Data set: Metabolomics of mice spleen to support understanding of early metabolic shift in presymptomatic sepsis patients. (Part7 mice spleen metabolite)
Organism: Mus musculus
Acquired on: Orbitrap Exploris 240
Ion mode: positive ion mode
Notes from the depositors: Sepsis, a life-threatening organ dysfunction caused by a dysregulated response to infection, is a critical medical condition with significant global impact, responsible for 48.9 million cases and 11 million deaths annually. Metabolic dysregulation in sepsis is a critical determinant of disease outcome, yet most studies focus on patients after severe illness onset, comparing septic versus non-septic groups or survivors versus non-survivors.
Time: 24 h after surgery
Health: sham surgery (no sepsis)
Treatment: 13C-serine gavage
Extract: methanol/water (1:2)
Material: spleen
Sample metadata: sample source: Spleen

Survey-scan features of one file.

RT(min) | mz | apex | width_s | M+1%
5.31 | 118.086 | 1.0e6 | 7 | -
5.31 | 661.316 | 3.3e5 | 3 | -
5.31 | 229.663 | 2.7e5 | 3 | -
5.31 | 133.105 | 2.7e5 | 2 | -
5.31 | 235.111 | 2.4e5 | 3 | -
5.31 | 387.272 | 1.8e5 | 3 | -
5.31 | 349.227 | 1.5e5 | 3 | -
5.31 | 414.271 | 1.4e5 | 3 | -
5.32 | 320.175 | 9.5e5 | 3 | -
5.32 | 560.286 | 8.5e5 | 3 | 51
5.32 | 239.137 | 8.4e5 | 3 | -
5.32 | 433.302 | 5.4e5 | 3 | -
5.32 | 551.322 | 3.1e5 | 3 | 57
5.32 | 308.200 | 2.2e5 | 3 | -
5.32 | 488.283 | 1.9e5 | 3 | -
5.32 | 317.080 | 1.7e5 | 3 | -
5.32 | 218.152 | 1.7e5 | 3 | -
5.32 | 199.144 | 1.7e5 | 3 | -
5.32 | 483.286 | 1.4e5 | 3 | -
5.33 | 192.138 | 8.3e5 | 5 | 15
5.33 | 723.829 | 3.8e5 | 4 | -
5.33 | 375.239 | 3.4e5 | 3 | -
5.33 | 724.231 | 2.8e5 | 4 | -
5.33 | 302.196 | 2.6e5 | 3 | -
5.33 | 749.634 | 2.4e5 | 3 | -
5.33 | 749.434 | 2.2e5 | 5 | -
5.33 | 724.432 | 1.8e5 | 3 | -
5.33 | 749.835 | 1.7e5 | 3 | -
5.33 | 603.526 | 1.5e5 | 3 | -
5.33 | 750.035 | 1.4e5 | 3 | -
5.34 | 362.086 | 1.6e6 | 3 | -
5.34 | 375.188 | 1.2e6 | 3 | 19
5.34 | 330.166 | 8.1e5 | 3 | 15
5.34 | 359.229 | 6.9e5 | 3 | -
5.34 | 539.326 | 6.1e5 | 3 | 93
5.34 | 153.041 | 4.3e5 | 3 | -
5.34 | 724.030 | 4.2e5 | 4 | -
5.34 | 543.999 | 3.3e5 | 3 | 73
5.34 | 347.192 | 3.2e5 | 2 | -
5.34 | 397.169 | 2.9e5 | 3 | -
5.34 | 297.108 | 2.9e5 | 3 | -
5.34 | 285.083 | 2.8e5 | 3 | -
5.34 | 723.629 | 2.5e5 | 5 | -
5.34 | 307.065 | 2.1e5 | 3 | -
5.34 | 388.255 | 2.1e5 | 3 | -
5.34 | 397.220 | 1.8e5 | 3 | -
5.34 | 430.277 | 1.6e5 | 3 | -
5.34 | 617.361 | 1.6e5 | 3 | -
5.34 | 740.632 | 1.4e5 | 3 | -
5.36 | 517.977 | 8.2e5 | 3 | 94
5.36 | 201.123 | 6.7e5 | 3 | -
5.36 | 363.753 | 6.1e5 | 3 | 37
5.36 | 391.182 | 5.5e5 | 3 | -
5.36 | 316.127 | 4.8e5 | 2 | -
5.36 | 311.124 | 3.1e5 | 3 | -
5.36 | 350.219 | 2.7e5 | 3 | -
5.36 | 293.113 | 2.5e5 | 3 | -
5.36 | 389.252 | 2.3e5 | 3 | -
5.36 | 446.016 | 2.2e5 | 3 | -
5.36 | 130.086 | 2.1e5 | 5 | -
5.36 | 368.073 | 1.9e5 | 3 | -
5.36 | 373.256 | 1.7e5 | 3 | -
5.37 | 267.643 | 1.6e6 | 3 | 21
5.37 | 534.278 | 7.9e5 | 3 | 25
5.37 | 520.772 | 7.2e5 | 3 | 49
5.37 | 782.416 | 5.1e5 | 3 | -
5.37 | 402.702 | 4.9e5 | 3 | -
5.37 | 279.134 | 3.9e5 | 3 | -
5.37 | 418.671 | 3.3e5 | 3 | -
5.37 | 594.686 | 2.8e5 | 3 | 81
5.37 | 290.171 | 2.3e5 | 3 | -
5.37 | 377.714 | 2.2e5 | 3 | -
5.37 | 203.139 | 1.9e5 | 3 | -
5.37 | 294.689 | 1.8e5 | 3 | -
5.37 | 291.119 | 1.5e5 | 3 | -
5.37 | 429.495 | 1.4e5 | 3 | -
5.38 | 359.537 | 1.7e6 | 3 | 52
5.38 | 499.239 | 6.6e5 | 3 | 25
5.38 | 266.092 | 4.5e5 | 3 | -
5.38 | 531.176 | 4.2e5 | 3 | -
5.38 | 275.125 | 3.2e5 | 3 | -
5.38 | 276.180 | 2.8e5 | 3 | -
5.38 | 250.144 | 2.7e5 | 7 | -
5.38 | 565.761 | 2.6e5 | 2 | -
5.38 | 90.055 | 2.3e5 | 3 | -
5.38 | 567.153 | 2.0e5 | 3 | -
5.38 | 363.689 | 2.0e5 | 3 | -
5.38 | 584.800 | 1.9e5 | 4 | 64
5.38 | 539.179 | 1.7e5 | 3 | -
5.39 | 331.234 | 1.3e6 | 3 | -
5.39 | 303.145 | 8.5e5 | 3 | 25
5.39 | 276.108 | 2.0e5 | 9 | -
5.39 | 734.030 | 1.9e5 | 3 | -
5.40 | 524.767 | 4.6e5 | 3 | 60
5.40 | 348.177 | 3.8e5 | 3 | -
5.40 | 424.212 | 3.2e5 | 3 | 43
5.40 | 517.262 | 2.5e5 | 3 | -
5.40 | 490.786 | 2.4e5 | 3 | -
5.41 | 411.225 | 5.3e5 | 3 | 51
5.41 | 455.262 | 2.5e5 | 3 | 51
5.41 | 359.265 | 2.4e5 | 3 | -
5.41 | 584.297 | 2.2e5 | 3 | -
5.41 | 683.876 | 1.8e5 | 4 | 76
5.42 | 472.252 | 5.0e5 | 3 | -
5.42 | 485.359 | 4.4e5 | 3 | -
5.42 | 483.744 | 1.4e5 | 3 | -
5.43 | 267.134 | 1.3e6 | 3 | 14
5.43 | 337.080 | 3.4e5 | 3 | -
5.43 | 343.198 | 2.8e5 | 3 | -
5.43 | 282.142 | 2.8e5 | 3 | -
5.43 | 144.066 | 2.2e5 | 4 | -
5.43 | 81.033 | 1.9e5 | 3 | -
5.43 | 548.317 | 1.6e5 | 3 | -
5.43 | 113.000 | 1.5e5 | 3 | -
5.45 | 462.756 | 1.4e6 | 3 | 57
5.45 | 467.741 | 6.5e5 | 3 | 47
5.45 | 391.201 | 6.2e5 | 3 | -
5.45 | 225.087 | 4.6e5 | 3 | -
5.45 | 298.115 | 4.5e5 | 3 | -
5.45 | 374.198 | 3.6e5 | 3 | -
5.45 | 349.659 | 3.5e5 | 3 | -
5.45 | 241.118 | 2.6e5 | 3 | -
5.45 | 747.388 | 2.5e5 | 3 | -
5.45 | 656.387 | 2.3e5 | 3 | -
5.45 | 820.482 | 2.2e5 | 4 | -
5.45 | 656.588 | 2.2e5 | 3 | -
5.45 | 820.231 | 2.1e5 | 3 | 71
5.45 | 656.788 | 1.7e5 | 3 | -
5.45 | 167.082 | 1.7e5 | 3 | -
5.45 | 656.187 | 1.5e5 | 3 | -
5.45 | 393.250 | 1.4e5 | 3 | -
5.46 | 338.171 | 5.9e5 | 3 | 20
5.46 | 495.286 | 5.0e5 | 3 | 54
5.46 | 274.091 | 4.8e5 | 3 | -
5.46 | 467.259 | 3.9e5 | 3 | 18
5.46 | 116.071 | 3.7e5 | 4 | -
5.46 | 296.116 | 2.1e5 | 3 | -
5.46 | 330.526 | 1.5e5 | 3 | -
5.46 | 137.059 | 1.4e5 | 3 | -
5.47 | 465.293 | 9.4e5 | 3 | 47
5.47 | 247.129 | 4.2e5 | 3 | -
5.47 | 288.203 | 2.3e5 | 3 | -
5.47 | 360.701 | 1.8e5 | 3 | -
5.47 | 512.651 | 1.7e5 | 3 | 76
5.47 | 338.187 | 1.6e5 | 3 | -
5.47 | 675.368 | 1.5e5 | 3 | -
5.48 | 340.198 | 5.3e5 | 3 | -
5.48 | 361.198 | 4.0e5 | 3 | -
5.48 | 493.643 | 3.7e5 | 3 | 75
5.49 | 342.159 | 4.3e5 | 2 | -
5.49 | 239.149 | 2.1e5 | 3 | -
5.50 | 320.175 | 9.9e5 | 3 | -
5.50 | 472.949 | 5.4e5 | 3 | 78
5.50 | 612.304 | 4.1e5 | 3 | 70
5.50 | 406.567 | 4.0e5 | 3 | -
5.50 | 609.347 | 2.8e5 | 3 | -
5.50 | 593.353 | 1.4e5 | 3 | -
5.50 | 274.140 | 1.4e5 | 3 | -
5.51 | 288.192 | 9.6e5 | 3 | -
5.51 | 746.403 | 8.1e5 | 3 | 44
5.51 | 252.159 | 7.4e5 | 5 | 19
5.51 | 219.134 | 4.4e5 | 3 | -
5.51 | 708.920 | 4.0e5 | 3 | 78
5.51 | 117.054 | 3.2e5 | 3 | -
5.51 | 310.140 | 3.1e5 | 3 | -
5.51 | 775.068 | 2.9e5 | 3 | 83
5.51 | 434.280 | 2.8e5 | 3 | -
5.51 | 199.144 | 2.7e5 | 3 | -
5.51 | 389.690 | 2.6e5 | 4 | 40
5.51 | 748.242 | 2.4e5 | 3 | -
5.51 | 310.175 | 2.3e5 | 4 | -
5.51 | 354.115 | 2.3e5 | 3 | -
5.51 | 303.166 | 2.1e5 | 3 | -
5.51 | 567.678 | 2.0e5 | 3 | 77
5.51 | 581.804 | 1.7e5 | 3 | -
5.51 | 581.552 | 1.4e5 | 4 | -
5.51 | 747.842 | 1.4e5 | 3 | -
5.51 | 663.032 | 1.4e5 | 4 | -
5.52 | 281.053 | 1.0e6 | 3 | 14
5.52 | 196.118 | 7.2e5 | 3 | -
5.52 | 231.134 | 7.2e5 | 3 | -
5.52 | 157.110 | 6.9e5 | 3 | -
5.52 | 563.005 | 5.2e5 | 3 | 86
5.52 | 137.087 | 2.8e5 | 3 | -
5.52 | 690.883 | 2.7e5 | 3 | 62
5.52 | 156.104 | 2.6e5 | 3 | -
5.52 | 640.378 | 2.6e5 | 3 | -
5.52 | 69.034 | 2.3e5 | 3 | -
5.52 | 126.118 | 2.1e5 | 3 | -
5.52 | 175.134 | 1.8e5 | 3 | -
5.52 | 387.272 | 1.7e5 | 3 | -
5.52 | 391.711 | 1.6e5 | 3 | -
5.52 | 530.954 | 1.5e5 | 3 | -
5.52 | 322.653 | 1.5e5 | 3 | -
5.52 | 748.042 | 1.5e5 | 3 | -
5.52 | 748.444 | 1.4e5 | 3 | -
5.52 | 357.250 | 1.4e5 | 7 | -
5.52 | 460.924 | 1.4e5 | 3 | 77
5.53 | 104.053 | 1.7e6 | 3 | -
5.53 | 232.154 | 1.1e6 | 3 | -
